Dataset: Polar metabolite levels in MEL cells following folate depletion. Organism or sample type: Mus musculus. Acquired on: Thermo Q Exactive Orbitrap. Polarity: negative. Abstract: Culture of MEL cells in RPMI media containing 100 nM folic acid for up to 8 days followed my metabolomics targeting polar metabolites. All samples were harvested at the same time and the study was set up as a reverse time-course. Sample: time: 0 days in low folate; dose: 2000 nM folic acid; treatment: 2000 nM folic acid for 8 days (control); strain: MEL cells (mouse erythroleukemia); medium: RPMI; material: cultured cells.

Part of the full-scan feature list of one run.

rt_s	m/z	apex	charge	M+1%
98	857.526	3.8e5	1	61
98	393.375	2.2e5	-	-
98	353.344	1.3e5	-	-
98	334.227	1.2e5	-	-
98	713.015	1.2e5	-	-
98	435.235	1.2e5	-	-
98	461.251	1.1e5	-	-
98	800.996	1.0e5	-	-
98	166.041	1.0e5	-	-
98	831.508	8.8e4	-	-
98	852.585	8.4e4	-	-
98	395.249	7.0e4	-	-
98	353.217	6.4e4	-	-
99	367.360	5.3e5	1	30
99	339.328	5.3e5	1	24
99	534.491	3.0e5	1	36
99	775.553	2.8e5	1	52
99	736.498	2.8e5	1	57
99	425.259	2.7e5	-	-
99	421.228	2.7e5	1	31
99	273.128	2.6e5	2	29
99	337.312	2.5e5	-	-
99	337.207	2.4e5	-	-
99	321.212	1.8e5	-	-
99	892.578	1.5e5	1	82
99	363.328	1.5e5	-	-
99	894.593	1.5e5	1	47
99	314.079	1.0e5	-	-
99	351.221	1.0e5	-	-
99	297.048	1.0e5	-	-
99	351.328	9.6e4	-	-
99	522.491	9.5e4	-	-
99	562.524	8.7e4	-	-
99	315.077	8.7e4	-	-
99	873.556	7.7e4	-	-
99	395.391	7.3e4	-	-
99	903.566	5.7e4	-	-
101	738.515	5.7e5	1	49
101	313.079	5.4e5	-	-
101	868.578	3.9e5	1	41
101	381.233	3.7e5	1	27
101	804.583	3.5e5	1	49
101	816.546	3.3e5	1	50
101	309.281	3.2e5	-	-
101	644.603	3.0e5	1	57
101	806.561	2.8e5	1	44
101	842.564	2.7e5	1	59
101	832.612	2.4e5	1	46
101	866.563	2.3e5	1	67
101	307.196	1.9e5	-	-
101	832.577	1.8e5	1	59
101	673.486	1.7e5	-	-
101	481.260	1.7e5	-	-
101	840.548	1.6e5	1	55
101	441.254	1.6e5	-	-
101	870.595	1.4e5	-	-
101	508.475	1.3e5	-	-
101	323.191	1.3e5	-	-
101	750.540	1.3e5	-	-
101	828.582	1.2e5	-	-
101	699.501	1.2e5	1	69
101	88.063	1.0e5	-	-
101	511.306	9.8e4	-	-
101	305.217	9.7e4	-	-
101	802.568	8.8e4	-	-
101	721.507	8.8e4	-	-
101	663.465	8.5e4	-	-
101	697.486	8.3e4	-	-
101	88.062	8.0e4	-	-
101	90.954	7.5e4	-	-
101	507.275	7.1e4	-	-
101	90.953	5.9e4	-	-
101	704.458	5.7e4	-	-
101	875.573	5.0e4	-	-
102	397.228	5.7e5	1	21
102	353.202	5.3e5	1	22
102	778.568	5.1e5	1	50
102	766.532	3.9e5	1	39
102	279.165	3.1e5	-	-
102	722.519	2.5e5	1	45
102	509.290	2.4e5	-	-
102	689.480	2.0e5	1	36
102	778.531	1.9e5	1	36
102	327.234	1.7e5	-	-
102	671.469	1.7e5	-	-
102	812.552	1.5e5	-	-
102	830.598	1.4e5	-	-
102	716.529	1.4e5	-	-
102	804.546	1.4e5	1	43
102	688.498	1.4e5	-	-
102	645.454	1.4e5	-	-
102	763.568	1.2e5	-	-
102	415.345	1.1e5	-	-
102	307.265	1.1e5	-	-
102	555.276	1.1e5	-	-
102	239.239	1.1e5	-	-
102	700.534	1.0e5	-	-
102	417.360	1.0e5	-	-
102	724.534	1.0e5	-	-
102	571.169	8.9e4	-	-
102	698.519	8.9e4	-	-
102	367.218	8.6e4	-	-
102	730.473	6.5e4	-	-
102	854.600	6.4e4	-	-
103	435.959	2.5e5	-	-
103	483.276	2.3e5	-	-
103	303.234	2.1e5	-	-
103	291.201	1.9e5	-	-
103	714.514	1.7e5	1	36
103	313.276	1.5e5	-	-
103	618.587	1.4e5	-	-
103	305.249	1.2e5	-	-
103	742.545	1.2e5	-	-
103	661.449	1.2e5	-	-
103	436.245	1.2e5	-	-
103	329.307	1.1e5	-	-
103	270.253	1.1e5	-	-
103	79.957	1.0e5	-	-
103	456.742	1.0e5	-	-
103	295.265	8.4e4	-	-
103	874.626	8.2e4	-	-
105	277.185	3.1e5	-	-
105	279.234	3.0e5	1	21
105	254.221	2.1e5	-	-
105	242.221	1.7e5	-	-
105	482.758	1.5e5	-	-
105	343.172	1.4e5	-	-
105	307.159	1.3e5	-	-
105	481.750	1.2e5	-	-
105	339.165	9.9e4	-	-
105	341.181	9.9e4	-	-
105	359.282	9.6e4	-	-
105	269.123	9.5e4	-	-
105	329.250	8.5e4	-	-
105	469.750	7.9e4	-	-
105	295.138	7.0e4	-	-
105	480.241	6.7e4	-	-
105	309.154	6.6e4	-	-
106	297.245	4.2e5	1	20
106	388.157	3.9e5	1	31
106	280.953	3.3e5	-	-
106	218.987	2.6e5	-	-
106	361.134	2.4e5	-	-
106	390.241	1.8e5	-	-
106	279.128	1.8e5	-	-
106	237.117	1.8e5	-	-
106	196.985	1.5e5	-	-
106	325.149	1.3e5	-	-
106	327.165	1.1e5	-	-
106	301.218	1.1e5	-	-
106	864.579	1.1e5	-	-
106	447.136	1.0e5	-	-
106	355.154	8.0e4	-	-
106	283.139	6.9e4	-	-
108	524.301	2.5e5	1	30
108	281.144	2.5e5	-	-
108	646.619	2.5e5	1	46
108	241.057	1.8e5	-	-
108	295.229	1.4e5	-	-
108	225.187	1.4e5	-	-
108	287.260	1.1e5	-	-
108	457.249	1.1e5	-	-
108	361.298	1.0e5	-	-
108	285.244	8.1e4	-	-
108	623.325	7.4e4	-	-
108	568.271	7.0e4	-	-
108	98.967	5.3e4	-	-
109	277.145	5.1e5	1	22
109	271.229	4.8e5	1	22
109	130.932	4.6e5	-	-
109	236.106	3.1e5	-	-
109	269.213	2.9e5	-	-
109	239.130	2.9e5	-	-
109	299.203	2.8e5	-	-
109	248.081	2.4e5	-	-
109	482.256	2.2e5	-	-
109	240.059	1.9e5	-	-
109	437.269	1.2e5	-	-
109	220.147	1.1e5	-	-
109	311.224	1.0e5	-	-
109	234.065	8.9e4	-	-
109	241.182	7.8e4	-	-
109	468.283	6.0e4	-	-
111	219.176	5.2e5	1	15
111	270.208	4.7e5	1	18
111	223.029	3.5e5	-	-
111	221.155	3.5e5	1	14
111	522.285	2.7e5	1	33
111	213.187	2.0e5	-	-
111	621.309	1.9e5	1	30
111	304.066	1.9e5	-	-
111	236.097	1.4e5	-	-
111	311.127	1.4e5	-	-
111	168.990	1.2e5	-	-
111	480.312	1.2e5	-	-
111	195.140	1.2e5	-	-
111	313.240	1.2e5	-	-
111	643.293	1.1e5	-	-
111	310.176	1.1e5	-	-
111	223.135	1.0e5	-	-
